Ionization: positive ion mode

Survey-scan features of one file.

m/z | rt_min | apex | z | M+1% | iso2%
625.126 | 4.25 | 1.2e1 | - | - | -
613.111 | 4.25 | 1.7e1 | - | - | -
533.122 | 4.27 | 2.8e1 | - | - | -
563.174 | 4.27 | 1.7e1 | - | - | -
1190.224 | 4.29 | 6.0e1 | - | - | -
596.381 | 4.29 | 5.8e1 | - | - | -
600.308 | 4.29 | 4.2e1 | - | - | -
529.016 | 4.29 | 4.1e1 | - | - | -
945.084 | 4.29 | 1.5e1 | - | - | -
595.704 | 4.30 | 6.0e1 | - | - | -
633.080 | 4.30 | 4.0e1 | - | - | -
738.016 | 4.30 | 2.4e1 | - | - | -
690.043 | 4.30 | 2.2e1 | 1 | 64 | -
339.057 | 4.30 | 4.8e1 | - | - | -
325.030 | 4.30 | 2.3e1 | - | - | -
648.545 | 4.31 | 1.9e1 | - | - | -
169.977 | 4.31 | 1.4e1 | - | - | -
612.126 | 4.32 | 2.4e1 | - | - | -
787.165 | 4.33 | 3.9e1 | - | - | -
111.989 | 4.33 | 1.4e1 | - | - | -
579.136 | 4.35 | 4.4e1 | - | - | -
128.954 | 4.35 | 3.9e1 | - | - | -
610.210 | 4.35 | 2.8e1 | - | - | -
609.260 | 4.36 | 3.6e1 | - | - | -
679.304 | 4.36 | 2.2e1 | - | - | -
112.022 | 4.36 | 1.3e1 | - | - | -
141.965 | 4.36 | 3.8e1 | - | - | -
609.590 | 4.36 | 1.9e1 | - | - | -
130.016 | 4.36 | 1.5e1 | - | - | -
743.142 | 4.36 | 1.4e1 | - | - | -
355.094 | 4.37 | 2.3e1 | - | - | -
913.364 | 4.37 | 1.5e1 | - | - | -
779.127 | 4.38 | 7.2e1 | - | - | -
536.196 | 4.38 | 4.6e1 | 1 | 26 | -
337.052 | 4.38 | 4.1e1 | - | - | -
813.066 | 4.39 | 3.9e1 | - | - | -
773.131 | 4.39 | 3.2e1 | - | - | -
542.179 | 4.39 | 2.9e1 | - | - | -
765.067 | 4.39 | 1.4e1 | - | - | -
771.158 | 4.40 | 4.8e1 | - | - | -
758.502 | 4.40 | 2.6e1 | - | - | -
626.511 | 4.41 | 5.2e1 | - | - | -
1574.269 | 4.41 | 4.7e1 | - | - | -
840.058 | 4.41 | 4.5e1 | - | - | -
786.138 | 4.41 | 4.1e1 | - | - | -
1466.175 | 4.41 | 3.1e1 | - | - | -
623.080 | 4.41 | 3.0e1 | - | - | -
793.130 | 4.41 | 2.2e1 | - | - | -
631.620 | 4.41 | 1.5e1 | - | - | -
801.130 | 4.42 | 5.8e1 | 1 | 61 | -
785.148 | 4.42 | 3.5e1 | - | - | -
841.065 | 4.43 | 5.6e1 | - | - | -
663.092 | 4.43 | 4.4e1 | - | - | -
649.098 | 4.43 | 4.0e1 | - | - | -
339.068 | 4.45 | 2.7e1 | - | - | -
566.111 | 4.45 | 1.5e1 | - | - | -
158.006 | 4.46 | 3.0e1 | - | - | -
612.123 | 4.46 | 2.1e1 | - | - | -
433.106 | 4.46 | 1.9e1 | - | - | -
102.017 | 4.46 | 1.5e1 | - | - | -
737.692 | 4.47 | 2.4e1 | - | - | -
737.364 | 4.48 | 5.1e1 | - | - | -
346.219 | 4.48 | 3.3e1 | - | - | -
111.024 | 4.48 | 3.1e1 | - | - | -
235.173 | 4.48 | 2.3e1 | - | - | -
339.061 | 4.48 | 2.3e1 | - | - | -
155.032 | 4.48 | 1.4e1 | - | - | -
611.126 | 4.49 | 8.1e1 | - | - | -
736.704 | 4.49 | 6.5e1 | - | - | -
565.113 | 4.49 | 3.9e1 | - | - | -
496.198 | 4.49 | 3.8e1 | - | - | -
772.148 | 4.50 | 4.9e1 | 1 | 36 | -
536.199 | 4.50 | 4.9e1 | - | - | -
514.873 | 4.51 | 4.3e1 | 3 | 98 | -
111.988 | 4.51 | 1.6e1 | - | - | -
112.020 | 4.51 | 1.5e1 | - | - | -
112.964 | 4.52 | 1.3e1 | - | - | -
113.969 | 4.52 | 6.4e1 | - | - | -
374.210 | 4.52 | 4.4e1 | - | - | -
654.095 | 4.52 | 4.1e1 | - | - | -
686.096 | 4.52 | 3.8e1 | - | - | -
715.096 | 4.53 | 7.8e1 | - | - | -
128.956 | 4.53 | 5.6e1 | - | - | -
169.978 | 4.53 | 1.3e1 | - | - | -
186.960 | 4.55 | 3.2e1 | - | - | -
147.046 | 4.56 | 1.3e1 | - | - | -
611.134 | 4.57 | 6.6e1 | - | - | -
128.958 | 4.57 | 5.6e1 | - | - | -
771.649 | 4.57 | 2.8e1 | - | - | -
158.002 | 4.57 | 2.5e1 | - | - | -
130.010 | 4.57 | 1.7e1 | - | - | -
496.192 | 4.57 | 5.0e1 | - | - | -
632.285 | 4.57 | 2.2e1 | - | - | -
463.114 | 4.58 | 1.4e1 | - | - | -
461.743 | 4.60 | 7.8e1 | - | - | -
302.196 | 4.60 | 4.7e1 | - | - | -
363.127 | 4.61 | 4.9e1 | - | - | -
141.962 | 4.61 | 4.8e1 | - | - | -
612.128 | 4.63 | 2.1e1 | - | - | -
324.118 | 4.64 | 4.6e1 | - | - | -
559.132 | 4.64 | 4.4e1 | - | - | -
607.141 | 4.64 | 2.7e1 | - | - | -
539.199 | 4.65 | 5.9e1 | - | - | -
137.064 | 4.65 | 5.0e1 | - | - | -
577.123 | 4.66 | 8.1e1 | - | - | -
597.126 | 4.66 | 2.2e1 | - | - | -
789.140 | 4.67 | 4.4e1 | - | - | -
540.218 | 4.68 | 3.1e1 | - | - | -
895.022 | 4.68 | 2.9e1 | - | - | -
610.136 | 4.68 | 2.4e1 | - | - | -
303.032 | 4.68 | 3.3e1 | - | - | -
344.245 | 4.68 | 3.1e1 | - | - | -
305.973 | 4.68 | 2.2e1 | - | - | -
229.973 | 4.68 | 2.1e1 | - | - | -
169.978 | 4.69 | 1.5e1 | - | - | -
445.093 | 4.71 | 2.1e1 | - | - | -
756.264 | 4.72 | 2.8e1 | - | - | -
111.990 | 4.72 | 2.4e1 | - | - | -
950.041 | 4.73 | 5.3e1 | - | - | -
735.845 | 4.73 | 4.8e1 | - | - | -
316.038 | 4.74 | 1.3e1 | - | - | -
831.167 | 4.74 | 6.6e1 | - | - | -
340.073 | 4.74 | 4.6e1 | - | - | -
317.049 | 4.76 | 2.1e1 | - | - | -
623.198 | 4.76 | 2.0e1 | - | - | -
130.015 | 4.76 | 1.7e1 | - | - | -
158.005 | 4.77 | 3.3e1 | - | - | -
111.026 | 4.78 | 4.2e1 | - | - | -
156.968 | 4.78 | 1.3e1 | - | - | -
787.160 | 4.79 | 3.9e1 | 1 | 39 | -
130.972 | 4.79 | 5.8e1 | - | - | -
141.965 | 4.79 | 4.3e1 | - | - | -
111.023 | 4.80 | 3.2e1 | - | - | -
186.959 | 4.80 | 3.0e1 | - | - | -
757.979 | 4.82 | 7.0e1 | 3 | 104 | -
154.990 | 4.82 | 1.6e1 | - | - | -
787.148 | 4.83 | 2.0e1 | - | - | -
148.053 | 4.83 | 1.8e1 | - | - | -
854.075 | 4.84 | 5.4e1 | - | - | -
165.056 | 4.84 | 5.1e1 | - | - | -
678.040 | 4.84 | 4.5e1 | - | - | -
759.294 | 4.84 | 1.8e1 | - | - | -
800.140 | 4.85 | 5.0e1 | - | - | -
856.095 | 4.85 | 3.0e1 | - | - | -
764.141 | 4.85 | 2.0e1 | - | - | -
177.055 | 4.85 | 6.3e1 | - | - | -
1572.304 | 4.85 | 5.8e1 | - | - | -
1624.220 | 4.85 | 4.1e1 | 1 | 87 | -
209.156 | 4.85 | 1.8e1 | - | - | -
1571.276 | 4.86 | 6.6e1 | - | - | -
1511.284 | 4.86 | 6.4e1 | - | - | -
746.180 | 4.86 | 2.6e1 | - | - | -
797.079 | 4.86 | 2.1e1 | - | - | -
1595.199 | 4.87 | 8.0e1 | - | - | -
1565.207 | 4.87 | 6.2e1 | 1 | 66 | -
211.130 | 4.87 | 4.3e1 | - | - | -
798.627 | 4.87 | 4.1e1 | 1 | 61 | -
783.116 | 4.87 | 3.9e1 | - | - | -
1263.213 | 4.87 | 2.7e1 | - | - | -
1598.221 | 4.87 | 2.1e1 | - | - | -
785.660 | 4.87 | 1.5e1 | - | - | -
794.114 | 4.88 | 6.8e1 | - | - | -
648.039 | 4.88 | 3.5e1 | - | - | -
914.048 | 4.88 | 3.5e1 | - | - | -
786.157 | 4.89 | 2.4e1 | - | - | -
946.236 | 4.90 | 2.0e1 | - | - | -
625.152 | 4.90 | 5.1e1 | - | - | -
159.962 | 4.92 | 1.3e1 | - | - | -
145.940 | 4.92 | 1.3e1 | - | - | -
130.969 | 4.94 | 5.3e1 | - | - | -
141.962 | 4.94 | 4.2e1 | - | - | -
112.022 | 4.94 | 1.3e1 | - | - | -
207.061 | 4.95 | 7.7e1 | 1 | 20 | -
596.121 | 4.95 | 3.6e1 | - | - | -
175.151 | 4.95 | 3.2e1 | - | - | -
141.965 | 4.96 | 4.6e1 | - | - | -
355.104 | 4.97 | 5.9e1 | - | - | -
182.190 | 4.98 | 6.8e1 | - | - | -
115.970 | 4.99 | 1.9e1 | - | - | -
182.970 | 4.99 | 1.8e1 | - | - | -
624.243 | 5.01 | 4.5e1 | - | - | -
169.982 | 5.01 | 1.8e1 | - | - | -
757.147 | 5.01 | 1.6e1 | - | - | -
510.209 | 5.02 | 5.6e1 | 1 | 44 | -
207.103 | 5.02 | 4.0e1 | - | - | -
531.134 | 5.02 | 2.2e1 | - | - | -
673.173 | 5.02 | 1.9e1 | - | - | -
171.993 | 5.02 | 1.8e1 | - | - | -
661.132 | 5.03 | 3.4e1 | - | - | -
649.203 | 5.03 | 1.9e1 | - | - | -
577.272 | 5.04 | 2.0e1 | - | - | -
237.105 | 5.05 | 2.7e1 | - | - | -
115.970 | 5.05 | 1.3e1 | - | - | -
656.154 | 5.07 | 2.8e1 | - | - | -
111.992 | 5.07 | 2.2e1 | - | - | -
802.145 | 5.07 | 1.9e1 | - | - | -
130.012 | 5.07 | 1.6e1 | - | - | -
347.065 | 5.08 | 7.0e1 | - | - | -
154.987 | 5.08 | 1.3e1 | - | - | -
509.100 | 5.09 | 4.5e1 | - | - | -
169.976 | 5.09 | 1.9e1 | - | - | -
130.971 | 5.10 | 5.9e1 | - | - | -
425.180 | 5.10 | 3.2e1 | - | - | -
163.064 | 5.10 | 2.4e1 | - | - | -
451.114 | 5.10 | 1.3e1 | - | - | -
442.204 | 5.11 | 6.5e1 | - | - | -
127.042 | 5.11 | 3.1e1 | - | - | -
744.165 | 5.12 | 4.7e1 | - | - | -
839.005 | 5.12 | 3.8e1 | - | - | -
177.057 | 5.12 | 2.6e1 | - | - | -
629.259 | 5.12 | 1.4e1 | - | - | -
838.346 | 5.12 | 4.7e1 | - | - | -
112.020 | 5.12 | 1.8e1 | - | - | -
552.220 | 5.13 | 5.2e1 | - | - | -
569.148 | 5.13 | 4.8e1 | - | - | -
411.181 | 5.13 | 1.8e1 | - | - | -
102.021 | 5.13 | 1.6e1 | - | - | -
789.156 | 5.14 | 3.8e1 | - | - | -
393.189 | 5.16 | 5.2e1 | - | - | -
803.150 | 5.16 | 3.9e1 | - | - | -
111.987 | 5.16 | 2.3e1 | - | - | -
640.151 | 5.17 | 3.4e1 | - | - | -
824.078 | 5.17 | 2.2e1 | - | - | -
114.974 | 5.18 | 1.3e1 | - | - | -
100.515 | 5.18 | 1.3e1 | - | - | -
336.169 | 5.18 | 4.1e1 | - | - | -
607.125 | 5.18 | 3.8e1 | - | - | -
609.152 | 5.18 | 1.8e1 | - | - | -
503.163 | 5.19 | 5.4e1 | - | - | -
478.259 | 5.19 | 2.5e1 | - | - | -
493.100 | 5.19 | 1.5e1 | - | - | -
115.974 | 5.20 | 1.7e1 | - | - | -
449.081 | 5.21 | 3.7e1 | - | - | -
509.117 | 5.22 | 2.6e1 | - | - | -
141.962 | 5.23 | 3.6e1 | - | - | -
209.152 | 5.23 | 3.6e1 | - | - | -
777.194 | 5.23 | 1.4e1 | - | - | -
263.964 | 5.23 | 2.9e1 | - | - | -
796.250 | 5.23 | 2.9e1 | - | - | -
339.101 | 5.23 | 1.4e1 | - | - | -
186.955 | 5.25 | 2.4e1 | - | - | -
112.023 | 5.25 | 1.7e1 | - | - | -
154.992 | 5.25 | 1.2e1 | - | - | -
1351.188 | 5.28 | 3.1e1 | - | - | -
592.018 | 5.29 | 6.9e1 | - | - | -
577.101 | 5.29 | 1.4e1 | - | - | -
1530.175 | 5.29 | 6.5e1 | - | - | -
1533.192 | 5.29 | 4.3e1 | - | - | -
590.040 | 5.29 | 3.2e1 | - | - | -
1041.081 | 5.30 | 3.2e1 | - | - | -
999.158 | 5.30 | 2.9e1 | - | - | -
509.094 | 5.30 | 2.9e1 | - | - | -
522.222 | 5.31 | 7.9e1 | - | - | -
330.067 | 5.31 | 2.9e1 | - | - | -
301.061 | 5.32 | 5.8e1 | - | - | -
830.119 | 5.32 | 4.8e1 | - | - | -
979.126 | 5.32 | 2.2e1 | - | - | -
111.988 | 5.34 | 2.4e1 | - | - | -
948.066 | 5.34 | 1.8e1 | 3 | 120 | -
799.105 | 5.34 | 1.7e1 | - | - | -
102.022 | 5.34 | 1.7e1 | - | - | -
182.970 | 5.34 | 1.5e1 | - | - | -
112.020 | 5.38 | 1.7e1 | - | - | -
867.204 | 5.38 | 1.5e1 | - | - | -
835.198 | 5.39 | 7.7e1 | - | - | -
141.961 | 5.40 | 4.1e1 | - | - | -
836.219 | 5.40 | 2.7e1 | - | - | -
837.209 | 5.40 | 2.2e1 | - | - | -
859.106 | 5.40 | 1.3e1 | - | - | -
520.198 | 5.41 | 4.7e1 | - | - | -
158.006 | 5.41 | 3.0e1 | - | - | -
169.982 | 5.41 | 1.5e1 | - | - | -
115.969 | 5.41 | 1.5e1 | - | - | -
112.024 | 5.41 | 1.5e1 | - | - | -
111.989 | 5.43 | 1.9e1 | - | - | -
154.992 | 5.43 | 1.8e1 | - | - | -
772.156 | 5.43 | 1.5e1 | - | - | -
684.141 | 5.44 | 3.0e1 | - | - | -
102.016 | 5.45 | 1.4e1 | - | - | -
660.153 | 5.45 | 3.8e1 | - | - | -
685.136 | 5.46 | 5.1e1 | - | - | -
175.152 | 5.48 | 4.6e1 | - | - | -
112.020 | 5.48 | 2.2e1 | - | - | -
158.003 | 5.51 | 2.9e1 | - | - | -
625.144 | 5.51 | 1.8e1 | - | - | -
491.107 | 5.52 | 4.7e1 | - | - | -
182.977 | 5.52 | 1.8e1 | - | - | -
881.055 | 5.52 | 1.3e1 | - | - | -
760.159 | 5.53 | 3.9e1 | - | - | -
773.192 | 5.53 | 3.4e1 | - | - | -
110.023 | 5.53 | 1.8e1 | - | - | -
143.962 | 5.53 | 1.3e1 | - | - | -
514.126 | 5.54 | 2.1e1 | - | - | -
177.058 | 5.54 | 1.6e1 | - | - | -
492.106 | 5.55 | 2.3e1 | - | - | -
285.169 | 5.55 | 1.3e1 | - | - | -
159.969 | 5.56 | 1.7e1 | - | - | -
717.146 | 5.56 | 1.7e1 | - | - | -
479.121 | 5.56 | 1.2e1 | - | - | -
128.956 | 5.56 | 5.7e1 | - | - | -
557.135 | 5.56 | 5.3e1 | - | - | -
317.237 | 5.57 | 6.1e1 | - | - | -
635.254 | 5.57 | 2.1e1 | - | - | -
433.216 | 5.58 | 4.6e1 | - | - | -
115.974 | 5.58 | 1.3e1 | - | - | -
145.936 | 5.59 | 1.5e1 | - | - | -
112.023 | 5.61 | 1.8e1 | - | - | -
817.182 | 5.61 | 1.3e1 | - | - | -
741.177 | 5.61 | 2.9e1 | - | - | -
186.958 | 5.63 | 4.1e1 | - | - | -
401.142 | 5.63 | 1.8e1 | - | - | -
829.107 | 5.64 | 1.6e1 | - | - | -
599.267 | 5.65 | 5.7e1 | - | - | -
297.214 | 5.65 | 1.2e1 | - | - | -
563.258 | 5.67 | 2.2e1 | - | - | -
771.192 | 5.67 | 7.5e1 | - | - | -
154.985 | 5.69 | 1.7e1 | - | - | -
141.966 | 5.70 | 5.6e1 | - | - | -
158.006 | 5.70 | 4.5e1 | - | - | -
739.139 | 5.70 | 2.8e1 | - | - | -
423.157 | 5.70 | 1.3e1 | - | - | -
711.150 | 5.72 | 3.2e1 | - | - | -
579.097 | 5.72 | 5.5e1 | - | - | -
130.011 | 5.72 | 1.8e1 | - | - | -
115.972 | 5.72 | 1.5e1 | - | - | -
114.973 | 5.72 | 1.3e1 | - | - | -
186.960 | 5.73 | 3.5e1 | - | - | -
102.022 | 5.73 | 2.4e1 | - | - | -
285.167 | 5.74 | 3.4e1 | - | - | -
102.018 | 5.74 | 1.8e1 | - | - | -
917.413 | 5.74 | 1.3e1 | - | - | -
285.163 | 5.75 | 2.7e1 | - | - | -
100.515 | 5.76 | 1.2e1 | - | - | -
413.020 | 5.77 | 3.2e1 | - | - | -
456.220 | 5.78 | 1.7e1 | - | - | -
112.020 | 5.78 | 2.2e1 | - | - | -
171.993 | 5.78 | 1.3e1 | - | - | -
451.235 | 5.79 | 3.2e1 | - | - | -
579.107 | 5.80 | 7.3e1 | - | - | -
271.185 | 5.80 | 6.5e1 | - | - | -
102.017 | 5.80 | 1.9e1 | - | - | -
927.151 | 5.80 | 1.8e1 | - | - | -
186.956 | 5.81 | 4.3e1 | - | - | -
154.993 | 5.81 | 2.2e1 | - | - | -
169.981 | 5.81 | 1.6e1 | - | - | -
1213.411 | 5.81 | 1.4e1 | - | - | -
1209.405 | 5.83 | 6.2e1 | - | - | -
128.954 | 5.83 | 4.8e1 | - | - | -
141.964 | 5.84 | 5.4e1 | - | - | -
759.159 | 5.84 | 3.3e1 | - | - | -
112.023 | 5.84 | 2.3e1 | - | - | -
113.969 | 5.87 | 7.6e1 | - | - | -
227.022 | 5.87 | 3.0e1 | - | - | -
569.098 | 5.87 | 2.9e1 | - | - | -
1293.935 | 5.87 | 2.5e1 | - | - | -
100.516 | 5.87 | 1.4e1 | - | - | -
121.032 | 5.89 | 2.5e1 | - | - | -
139.045 | 5.90 | 6.2e1 | - | - | -
237.954 | 5.90 | 5.6e1 | - | - | -
329.970 | 5.90 | 5.3e1 | - | - | -
775.162 | 5.90 | 2.6e1 | - | - | -
801.176 | 5.90 | 2.1e1 | - | - | -
771.159 | 5.90 | 1.8e1 | - | - | -
158.003 | 5.92 | 2.8e1 | - | - | -
689.163 | 5.94 | 3.9e1 | - | - | -
829.219 | 5.94 | 1.8e1 | - | - | -
717.150 | 5.94 | 1.8e1 | - | - | -
171.993 | 5.95 | 1.6e1 | - | - | -
112.965 | 5.95 | 1.5e1 | - | - | -
687.137 | 5.96 | 2.8e1 | - | - | -
112.025 | 5.96 | 2.4e1 | - | - | -
745.140 | 5.97 | 2.3e1 | - | - | -
685.139 | 5.98 | 3.6e1 | - | - | -
130.015 | 6.00 | 1.8e1 | - | - | -
1484.067 | 6.00 | 1.2e1 | - | - | -
154.993 | 6.01 | 1.8e1 | - | - | -
128.956 | 6.02 | 5.5e1 | - | - | -
493.097 | 6.02 | 2.3e1 | - | - | -
102.020 | 6.02 | 1.4e1 | - | - | -
114.974 | 6.03 | 1.8e1 | - | - | -
233.074 | 6.03 | 1.3e1 | - | - | -
130.969 | 6.04 | 5.9e1 | - | - | -
631.122 | 6.05 | 4.1e1 | - | - | -
775.153 | 6.05 | 4.8e1 | - | - | -
112.020 | 6.05 | 2.5e1 | - | - | -
169.981 | 6.08 | 1.6e1 | - | - | -
141.963 | 6.09 | 4.4e1 | - | - | -
827.220 | 6.09 | 4.0e1 | 1 | 49 | -
331.075 | 6.09 | 3.9e1 | - | - | -
527.128 | 6.09 | 3.2e1 | - | - | -
509.115 | 6.09 | 1.7e1 | - | - | -
712.145 | 6.10 | 1.6e1 | - | - | -
112.964 | 6.11 | 1.3e1 | - | - | -
112.960 | 6.11 | 1.9e1 | - | - | -
111.988 | 6.12 | 2.7e1 | - | - | -
711.152 | 6.14 | 2.3e1 | - | - | -
139.992 | 6.14 | 1.4e1 | - | - | -
186.959 | 6.16 | 4.5e1 | - | - | -
493.103 | 6.16 | 1.6e1 | - | - | -
117.944 | 6.16 | 1.2e1 | - | - | -
